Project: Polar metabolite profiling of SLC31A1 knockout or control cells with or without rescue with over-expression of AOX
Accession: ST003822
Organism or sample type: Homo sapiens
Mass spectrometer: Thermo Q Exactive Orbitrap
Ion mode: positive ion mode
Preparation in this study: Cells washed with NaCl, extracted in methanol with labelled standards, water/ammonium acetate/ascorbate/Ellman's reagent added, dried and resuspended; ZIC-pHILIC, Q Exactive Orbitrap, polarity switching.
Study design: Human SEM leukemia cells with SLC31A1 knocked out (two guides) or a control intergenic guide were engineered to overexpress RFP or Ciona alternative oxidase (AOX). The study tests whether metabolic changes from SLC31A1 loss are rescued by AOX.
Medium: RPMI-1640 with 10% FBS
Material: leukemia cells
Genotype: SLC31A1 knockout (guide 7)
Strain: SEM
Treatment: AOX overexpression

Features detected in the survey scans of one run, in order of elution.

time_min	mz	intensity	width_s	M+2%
4.43	90.547	2.8e4	13	-
4.46	187.180	1.6e5	22	-
4.46	157.061	6.5e4	44	-
4.46	311.185	3.2e4	12	-
4.48	158.117	1.4e5	31	-
4.48	230.113	2.6e4	24	-
4.51	264.078	4.2e4	27	-
4.51	367.004	2.9e4	9	-
4.53	205.086	2.7e4	98	-
4.53	434.333	2.6e4	18	-
4.56	89.995	1.7e5	10	-
4.56	192.138	3.8e4	39	-
4.56	536.166	3.3e4	61	-
4.58	810.051	9.2e4	84	-
4.61	810.002	1.5e5	25	-
4.61	413.967	1.3e5	62	-
4.61	90.547	3.0e4	10	-
4.61	254.108	2.5e4	37	-
4.63	222.097	2.7e5	7	-
4.63	124.087	1.8e5	33	-
4.63	413.959	7.9e4	56	-
4.63	221.113	5.1e4	27	-
4.63	222.122	3.7e4	21	-
4.63	338.341	3.5e4	80	-
4.66	205.071	4.5e4	25	-
4.66	176.105	3.9e4	6	-
4.66	312.114	3.0e4	15	-
4.66	80.049	2.9e4	61	-
4.68	413.775	5.7e4	33	-
4.68	232.101	2.9e4	33	-
4.71	166.093	3.2e4	12	-
4.71	233.113	2.7e4	58	-
4.73	202.090	6.1e4	33	-
4.73	176.121	4.9e4	15	-
4.73	103.054	4.4e4	24	-
4.73	187.079	3.7e4	31	-
4.73	681.476	2.7e4	43	-
4.76	128.101	3.2e5	25	-
4.76	111.081	1.0e5	28	-
4.76	217.140	9.9e4	24	-
4.76	413.951	3.0e4	28	-
4.76	388.252	2.5e4	33	-
4.76	377.165	2.5e4	9	-
4.78	118.065	9.8e4	27	-
4.78	417.996	7.3e4	65	-
4.78	187.108	6.9e4	30	-
4.78	140.079	6.2e4	24	-
4.78	158.090	5.1e4	31	-
4.78	178.118	4.7e4	24	-
4.78	131.049	4.3e4	18	-
4.78	207.113	4.1e4	31	-
4.78	413.943	3.6e4	21	-
4.80	544.033	1.7e5	84	-
4.80	142.050	1.6e5	24	-
4.80	152.107	5.3e4	31	-
4.80	350.985	4.7e4	40	-
4.80	169.085	3.6e4	41	-
4.80	175.116	3.6e4	43	-
4.80	128.107	3.4e4	28	-
4.80	173.038	3.3e4	16	-
4.80	166.093	3.2e4	15	-
4.83	199.116	5.2e4	22	-
4.83	190.086	3.1e4	28	-
4.85	157.170	3.2e4	28	-
4.85	344.226	3.1e4	41	-
4.88	183.102	2.6e4	44	-
4.90	124.022	8.8e4	37	-
4.90	89.079	3.3e4	12	-
4.93	810.034	7.7e4	64	-
4.93	184.097	6.0e4	87	-
4.98	414.033	2.4e5	81	-
4.98	90.108	1.9e5	64	-
4.98	89.995	1.8e5	19	-
4.98	139.119	1.7e5	6	-
4.98	319.019	6.3e4	83	-
4.98	811.053	3.2e4	22	-
4.98	176.122	3.0e4	12	-
4.98	315.174	2.8e4	44	-
4.98	90.547	2.6e4	21	-
4.98	214.107	2.5e4	21	-
5.00	103.500	7.0e4	80	-
5.00	90.218	6.0e4	61	-
5.00	90.219	3.6e4	58	-
5.05	414.234	6.5e4	10	-
5.05	251.047	4.0e4	114	-
5.05	140.016	2.8e4	28	-
5.08	202.107	1.4e5	92	-
5.08	809.893	6.3e4	31	-
5.08	414.978	5.9e4	46	-
5.10	414.227	8.0e4	34	-
5.10	396.978	7.3e4	30	-
5.10	810.074	3.5e4	16	-
5.10	94.045	3.5e4	39	-
5.10	185.950	2.6e4	27	-
5.13	136.039	2.8e4	16	-
5.15	215.066	2.3e5	36	-
5.15	198.087	1.6e5	10	-
5.15	403.004	1.4e5	9	-
5.15	245.095	5.1e4	19	-
5.15	112.021	4.7e4	70	-
5.15	301.102	3.6e4	99	-
5.15	511.138	3.6e4	9	-
5.15	91.054	2.8e4	62	-
5.17	438.059	3.5e5	12	-
5.17	431.092	2.7e5	13	-
5.17	309.126	1.0e5	9	-
5.17	304.066	9.1e4	19	-
5.17	398.975	8.5e4	9	-
5.17	454.053	7.5e4	7	-
5.17	355.064	7.0e4	16	-
5.17	242.066	6.7e4	19	-
5.17	345.086	6.4e4	12	-
5.17	336.023	5.9e4	28	-
5.17	545.037	5.1e4	62	-
5.17	169.061	4.9e4	53	-
5.17	259.045	4.8e4	10	-
5.17	339.025	3.8e4	33	-
5.17	127.050	3.8e4	13	-
5.17	256.081	3.6e4	16	-
5.17	179.081	3.0e4	77	-
5.17	156.029	2.9e4	30	-
5.17	90.547	2.7e4	9	-
5.17	197.092	2.7e4	19	-
5.17	871.935	2.6e4	31	-
5.20	337.030	2.7e5	86	-
5.20	146.081	1.3e5	13	-
5.20	697.014	1.0e5	16	-
5.20	359.107	5.5e4	55	-
5.20	375.091	5.2e4	33	-
5.20	286.055	4.5e4	16	-
5.20	288.071	3.2e4	53	-
5.20	287.095	2.9e4	15	-
5.22	302.052	2.4e5	21	-
5.22	148.097	1.5e5	18	-
5.22	271.038	1.5e5	16	-
5.22	285.071	8.7e4	16	-
5.22	526.022	7.2e4	10	-
5.22	166.050	4.0e4	87	-
5.22	229.043	3.4e4	61	-
5.22	385.069	3.1e4	10	-
5.25	144.102	8.9e4	25	-
5.25	140.107	5.9e4	36	-
5.25	215.139	4.5e4	33	-
5.25	134.081	3.7e4	58	-
5.25	301.041	3.5e4	13	-
5.25	243.050	3.0e4	9	-
5.27	287.087	9.0e4	33	-
5.27	129.066	7.0e4	49	-
5.27	139.112	4.4e4	25	-
5.27	287.123	2.6e4	15	-
5.27	333.081	2.5e4	12	-
5.30	86.060	2.5e5	31	-
5.30	303.044	8.8e4	21	-
5.30	261.060	6.3e4	24	-
5.30	174.057	5.6e4	22	-
5.30	274.092	4.9e4	64	-
5.30	136.076	3.9e4	68	-
5.30	108.044	3.8e4	49	-
5.30	145.061	2.8e4	27	-
5.32	206.102	2.6e5	28	-
5.32	163.071	1.8e5	19	-
5.32	215.055	1.5e5	27	-
5.32	209.092	1.5e5	21	-
5.32	173.128	1.3e5	41	-
5.32	528.074	8.7e4	22	-
5.32	316.101	8.7e4	44	-
5.32	180.146	8.6e4	46	-
5.32	164.055	7.9e4	22	-
5.32	366.074	6.4e4	25	-
5.32	133.099	5.3e4	41	-
5.32	91.107	5.3e4	44	-
5.32	200.055	5.0e4	34	-
5.32	338.034	4.8e4	47	-
5.32	762.588	4.4e4	25	-
5.32	535.091	4.0e4	19	-
5.32	142.086	3.5e4	31	-
5.32	315.070	3.5e4	12	-
5.32	140.034	3.5e4	28	-
5.32	127.087	3.5e4	27	-
5.32	402.095	3.3e4	21	-
5.32	234.134	3.2e4	34	-
5.32	215.074	3.1e4	55	-
5.32	567.061	2.9e4	15	-
5.32	378.074	2.8e4	22	-
5.35	560.043	7.0e4	38	-
5.35	277.200	3.7e4	36	-
5.35	233.085	3.4e4	56	-
5.35	159.113	3.4e4	18	-
5.35	290.087	2.6e4	21	-
5.37	216.098	1.7e5	19	-
5.37	286.091	1.6e5	41	-
5.37	315.118	9.0e4	61	-
5.37	192.066	5.9e4	13	-
5.37	139.125	5.2e4	24	-
5.37	256.093	4.7e4	28	-
5.37	197.044	4.5e4	31	-
5.37	198.076	4.1e4	80	-
5.37	251.095	3.5e4	61	-
5.37	245.113	3.5e4	49	-
5.37	146.060	3.2e4	16	-
5.37	438.377	3.1e4	30	-
5.37	156.085	3.0e4	7	-
5.37	506.113	2.9e4	16	-
5.37	431.035	2.9e4	18	-
5.37	162.112	2.9e4	10	-
5.40	132.107	1.0e5	38	-
5.40	132.098	1.0e5	34	-
5.40	459.069	9.3e4	37	-
5.40	134.106	7.1e4	49	-
5.40	132.095	4.3e4	22	-
5.40	277.091	4.0e4	31	-
5.40	94.065	3.8e4	44	-
5.42	158.045	1.7e5	21	-
5.42	182.067	8.0e4	19	-
5.42	288.107	7.2e4	41	-
5.42	285.108	5.3e4	35	-
5.42	296.097	3.9e4	46	-
5.42	294.226	3.8e4	24	-
5.42	76.076	3.8e4	16	-
5.42	323.086	3.3e4	19	-
5.45	155.081	2.9e5	69	-
5.45	841.940	4.1e4	25	-
5.45	813.678	4.1e4	37	-
5.45	159.121	4.0e4	46	-
5.45	227.212	3.8e4	98	-
5.45	199.060	3.1e4	18	-
5.45	219.057	2.9e4	12	-
5.45	492.985	2.7e4	12	-
5.45	286.139	2.7e4	24	-
5.47	147.076	5.0e4	50	-
5.47	317.085	3.6e4	43	-
5.47	774.628	3.2e4	35	-
5.47	536.165	2.9e4	10	-
5.47	187.080	2.7e4	16	-
5.50	283.038	3.7e5	58	-
5.50	173.056	1.2e5	35	-
5.50	217.071	6.8e4	107	-
5.50	157.049	6.3e4	41	-
5.50	205.090	5.4e4	38	-
5.50	300.064	5.0e4	61	-
5.50	209.044	3.9e4	33	-
5.50	203.175	3.5e4	22	-
5.50	140.071	3.5e4	33	-
5.50	243.097	2.9e4	24	-
5.50	451.936	2.9e4	15	-
5.52	362.079	6.8e4	43	-
5.52	189.051	4.0e4	18	-
5.52	228.098	3.3e4	18	-
5.52	268.104	3.1e4	15	-
5.52	135.101	3.0e4	22	-
5.52	365.992	2.5e4	16	-
5.55	246.170	4.1e4	46	-
5.55	155.107	3.6e4	12	-
5.55	187.096	2.9e4	9	-
5.55	140.016	2.7e4	24	-
5.57	217.118	1.1e5	34	-
5.57	347.096	9.4e4	47	-
5.57	112.051	5.2e4	21	-
5.57	193.134	4.3e4	74	-
5.57	266.088	4.0e4	35	-
5.57	217.107	3.9e4	49	-
5.57	466.906	3.6e4	18	-
5.57	90.547	3.5e4	35	-
5.57	263.070	3.1e4	12	-
5.57	679.004	3.1e4	31	-
5.59	132.066	2.7e5	31	-
5.59	205.126	2.1e5	28	-
5.59	106.086	1.2e5	28	-
5.59	289.072	8.2e4	30	-
5.59	185.044	4.0e4	35	-
5.59	313.175	3.5e4	25	-
5.59	192.138	3.3e4	44	-
5.59	332.097	2.6e4	21	-
5.62	203.055	1.0e5	55	-
5.62	206.066	7.5e4	47	-
5.62	292.113	4.7e4	53	-
5.62	168.090	3.3e4	6	-
5.62	73.065	3.3e4	136	-
5.62	108.044	3.2e4	15	-
5.62	245.194	3.0e4	10	-
5.62	384.294	2.7e4	15	-
5.64	361.123	1.1e5	37	-
5.64	232.101	8.4e4	31	-
5.64	221.092	7.0e4	55	-
5.64	284.041	4.8e4	50	-
5.64	265.081	4.5e4	24	-
5.64	312.114	4.1e4	31	-
5.64	417.019	3.8e4	10	-
5.64	207.124	3.7e4	37	-
5.64	227.055	3.7e4	27	-
5.64	294.054	3.3e4	18	-
5.67	162.076	3.2e5	30	-
5.67	118.081	1.5e5	13	-
5.67	130.061	1.1e5	58	-
5.67	127.073	8.2e4	18	-
5.67	118.051	6.0e4	18	-
5.67	164.067	5.3e4	35	-
5.67	305.102	5.3e4	27	-
5.67	139.075	4.5e4	21	-
5.67	311.179	4.1e4	112	-
5.67	722.505	3.1e4	9	-
5.69	118.082	1.4e5	22	-
5.69	120.061	7.8e4	18	-
5.69	288.088	5.3e4	24	-
5.69	290.269	4.4e4	92	-
5.69	134.109	3.8e4	38	-
5.69	172.097	3.6e4	62	-
5.69	153.091	2.9e4	31	-
5.69	208.060	2.9e4	18	-
5.69	230.175	2.9e4	16	-
5.72	131.081	1.8e5	53	-
5.72	289.091	1.6e5	38	-
5.72	130.086	9.8e4	38	-
5.72	154.074	6.0e4	28	-
5.72	175.107	5.1e4	38	-
5.72	329.086	4.8e4	40	-
5.72	136.039	4.7e4	25	-
5.72	138.122	4.7e4	28	-
5.72	681.476	4.6e4	29	-
5.72	214.032	4.3e4	55	-
5.72	263.095	3.6e4	22	-
5.72	691.989	3.2e4	9	-
5.72	100.076	3.0e4	15	-
5.74	176.139	2.4e5	25	-
5.74	306.098	2.4e5	21	-
5.74	319.065	1.2e5	38	-
5.74	136.022	8.3e4	40	-
5.74	124.063	7.9e4	37	-
5.74	119.083	7.7e4	21	-
5.74	113.071	7.5e4	46	-
5.74	240.142	5.6e4	108	-
5.74	233.113	5.0e4	29	-
5.74	202.180	4.5e4	105	-
5.74	140.125	4.5e4	43	-
5.74	236.113	4.1e4	12	-
5.74	209.154	3.7e4	78	-
5.74	377.165	3.6e4	34	-
5.74	331.001	3.5e4	53	-
5.74	167.107	3.5e4	21	-
5.74	227.139	3.4e4	50	-
5.74	142.086	3.2e4	79	-
5.77	420.317	9.3e4	174	-
5.77	194.085	7.0e4	35	-
5.77	203.082	4.8e4	27	-
5.77	152.016	4.2e4	62	-
5.77	147.055	4.0e4	13	-
5.77	157.170	3.7e4	24	-
5.77	154.097	3.5e4	16	-
5.77	240.086	2.9e4	9	-
5.79	197.092	8.6e4	31	-
5.79	452.321	5.9e4	119	-
5.79	179.064	4.5e4	117	-
5.79	160.097	3.9e4	52	-
5.79	203.062	3.3e4	46	-
5.82	390.119	1.2e5	37	-
5.82	358.367	5.2e4	61	-
5.82	198.043	4.0e4	15	-
5.82	169.086	2.6e4	10	-
5.84	130.159	3.7e5	32	-
5.84	141.123	4.9e4	40	-
5.84	212.055	4.7e4	93	-
5.84	195.088	4.2e4	157	-
5.84	182.190	4.0e4	75	-
5.84	99.055	2.6e4	7	-
5.86	190.071	1.0e5	41	-
5.86	120.062	9.0e4	13	-
5.86	275.069	7.8e4	21	-
5.86	80.049	4.4e4	90	-
5.86	110.060	4.0e4	55	-
5.86	198.149	3.6e4	109	-
5.86	400.253	3.2e4	16	-
5.86	259.092	2.8e4	28	-
5.89	132.107	5.7e4	15	-
5.89	140.071	3.6e4	52	-
5.89	365.992	3.5e4	10	-
5.91	90.055	3.9e5	35	-
5.91	120.071	5.5e4	40	-
5.91	120.100	4.9e4	46	-
5.91	205.082	4.3e4	28	-
5.91	198.185	3.6e4	73	-
5.91	192.138	3.1e4	7	-
5.94	293.097	2.1e5	6	-
5.94	247.092	1.9e5	6	-
5.94	294.082	1.7e5	7	-
5.94	161.092	1.5e5	28	-
5.94	249.108	1.3e5	13	-
5.94	134.118	1.2e5	28	-
5.94	113.023	7.9e4	29	-
5.94	210.061	6.0e4	37	-
5.94	338.088	5.5e4	38	-
5.94	222.116	5.1e4	28	-
5.94	518.033	5.0e4	34	-
5.94	258.061	4.9e4	32	-
5.94	277.102	4.4e4	28	-
5.94	90.547	4.2e4	29	-
5.94	135.102	3.8e4	59	-
5.94	319.081	3.4e4	16	-
5.94	215.074	3.3e4	61	-
5.94	186.089	3.0e4	18	-
5.94	127.087	2.5e4	12	-
